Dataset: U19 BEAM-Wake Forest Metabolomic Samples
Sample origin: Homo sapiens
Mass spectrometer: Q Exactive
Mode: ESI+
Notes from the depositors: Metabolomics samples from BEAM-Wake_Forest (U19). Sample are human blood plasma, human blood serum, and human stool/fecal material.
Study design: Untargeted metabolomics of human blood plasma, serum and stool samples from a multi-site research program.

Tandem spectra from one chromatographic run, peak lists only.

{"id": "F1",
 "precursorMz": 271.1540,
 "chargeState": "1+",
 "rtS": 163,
 "mz_array": [55.0547, 81.0700, 86.0966, 95.0492, 95.0856, 97.0649, 99.0441, 101.0599, 107.0857, 109.0651, 123.0807, 125.0964, 127.0756, 135.0807, 141.0550, 141.0914, 149.0963, 159.0804, 170.0965, 172.0758, 177.0913, 217.1224, 219.1016, 226.0864, 235.1334, 237.1123, 255.1228, 271.1525],
 "intensity_array": [36, 52, 51, 47, 53, 81, 52, 53, 46, 46, 70, 37, 50, 58, 38, 54, 49, 48, 100, 38, 41, 39, 70, 43, 39, 63, 47, 74]}

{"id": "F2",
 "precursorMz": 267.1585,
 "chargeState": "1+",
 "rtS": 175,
 "mz_array": [81.0701, 85.0649, 93.0700, 95.0856, 99.0441, 101.0598, 105.0700, 107.0857, 109.0650, 111.0806, 119.0858, 121.1014, 123.0807, 125.0964, 127.0757, 133.1015, 135.0808, 145.1015, 149.0963, 167.1068, 173.0965, 189.1278, 191.1070, 209.1176, 231.1382, 233.1538, 249.1487, 267.1572],
 "intensity_array": [25, 36, 34, 21, 45, 35, 22, 26, 32, 29, 33, 26, 30, 33, 20, 22, 20, 26, 32, 23, 18, 26, 33, 23, 22, 17, 30, 100]}

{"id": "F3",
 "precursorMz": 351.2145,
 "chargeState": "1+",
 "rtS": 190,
 "mz_array": [55.0547, 81.0701, 85.0649, 93.0700, 95.0491, 95.0856, 97.0649, 99.0441, 101.0598, 107.0856, 109.0650, 109.1014, 121.0650, 123.0806, 125.0964, 127.0756, 133.1016, 135.0807, 137.0964, 145.1015, 147.1170, 149.0964, 153.0548, 205.1226, 293.1728, 315.1947, 333.2048, 351.2140],
 "intensity_array": [3, 5, 3, 4, 3, 4, 3, 6, 3, 4, 4, 4, 3, 4, 3, 3, 3, 4, 3, 3, 3, 3, 6, 3, 3, 3, 7, 100]}

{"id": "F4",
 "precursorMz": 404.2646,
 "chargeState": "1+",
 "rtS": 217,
 "mz_array": [67.0545, 69.0702, 81.0700, 93.0699, 95.0856, 97.0648, 107.0856, 109.1014, 115.0756, 119.0858, 121.1014, 123.0807, 125.0963, 131.0859, 133.1015, 135.0807, 145.1013, 163.1118, 173.1327, 180.1023, 191.1069, 209.1176, 209.1540, 219.1382, 227.1279, 237.1484, 255.1591, 333.2060],
 "intensity_array": [47, 51, 72, 57, 91, 44, 57, 53, 79, 56, 62, 49, 53, 46, 44, 53, 47, 54, 53, 58, 54, 59, 49, 57, 74, 65, 100, 49]}

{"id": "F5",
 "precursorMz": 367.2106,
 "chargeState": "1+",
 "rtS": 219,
 "mz_array": [81.0700, 93.0700, 95.0491, 95.0856, 97.0649, 99.0441, 105.0699, 107.0856, 109.0650, 109.1014, 111.0806, 119.0858, 121.1015, 123.0806, 133.1014, 135.0808, 135.1171, 141.0913, 145.1014, 147.1170, 149.0600, 149.0963, 165.0913, 277.1419, 315.1956, 331.1908, 333.2056, 367.2092],
 "intensity_array": [24, 18, 12, 18, 20, 24, 13, 21, 14, 13, 13, 16, 16, 18, 16, 13, 13, 17, 12, 11, 14, 14, 13, 13, 19, 12, 12, 100]}

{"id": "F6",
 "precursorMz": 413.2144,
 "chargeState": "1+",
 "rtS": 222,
 "mz_array": [81.0700, 85.0649, 93.0699, 95.0492, 95.0855, 99.0441, 99.0805, 105.0700, 107.0856, 109.0649, 109.1013, 111.0806, 119.0858, 121.1014, 123.0806, 125.0963, 131.0858, 133.1015, 135.0807, 145.1015, 147.1171, 149.0962, 168.1019, 315.1956, 341.2111, 343.1902, 361.2374, 413.2150],
 "intensity_array": [45, 23, 34, 23, 43, 27, 20, 22, 41, 25, 25, 22, 27, 28, 23, 44, 20, 35, 23, 27, 20, 29, 21, 22, 22, 23, 27, 100]}

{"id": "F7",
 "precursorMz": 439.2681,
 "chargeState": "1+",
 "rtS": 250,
 "mz_array": [67.0546, 69.0702, 81.0700, 83.0856, 85.0649, 89.0598, 93.0699, 95.0491, 95.0856, 105.0700, 107.0857, 109.1013, 119.0856, 121.1014, 125.0966, 133.1015, 135.0807, 135.1173, 145.1014, 149.0962, 159.1168, 161.1329, 163.1119, 165.0913, 219.1384, 369.2423, 387.2536, 439.2667],
 "intensity_array": [17, 20, 38, 19, 26, 19, 25, 16, 46, 25, 33, 30, 31, 27, 16, 17, 25, 20, 18, 39, 22, 17, 17, 16, 16, 18, 20, 100]}

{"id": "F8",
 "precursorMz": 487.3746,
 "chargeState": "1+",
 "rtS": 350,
 "mz_array": [57.0703, 71.0857, 81.0700, 85.1012, 89.0597, 90.9767, 91.8887, 93.0699, 95.0855, 97.1011, 105.0699, 107.0856, 109.1013, 121.0649, 133.0863, 148.1204, 165.0910, 188.0708, 341.2069, 487.3752],
 "intensity_array": [1, 1, 1, 1, 1, 1, 1, 1, 1, 1, 1, 1, 1, 1, 1, 1, 1, 1, 1, 100]}

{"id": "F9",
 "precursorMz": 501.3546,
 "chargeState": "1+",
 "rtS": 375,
 "mz_array": [57.0704, 59.0270, 63.9017, 65.8979, 69.0685, 69.0703, 73.0380, 81.0700, 85.1013, 89.0598, 90.0864, 93.0700, 95.0857, 109.1015, 119.0860, 123.1171, 133.0860, 133.1016, 135.1171, 147.1176, 149.0607, 149.0965, 165.0912, 189.1641, 276.9015, 302.7346, 349.1111, 501.3547],
 "intensity_array": [8, 4, 4, 4, 4, 9, 5, 9, 6, 10, 5, 7, 13, 7, 5, 11, 5, 10, 6, 5, 7, 9, 7, 8, 5, 6, 7, 100]}
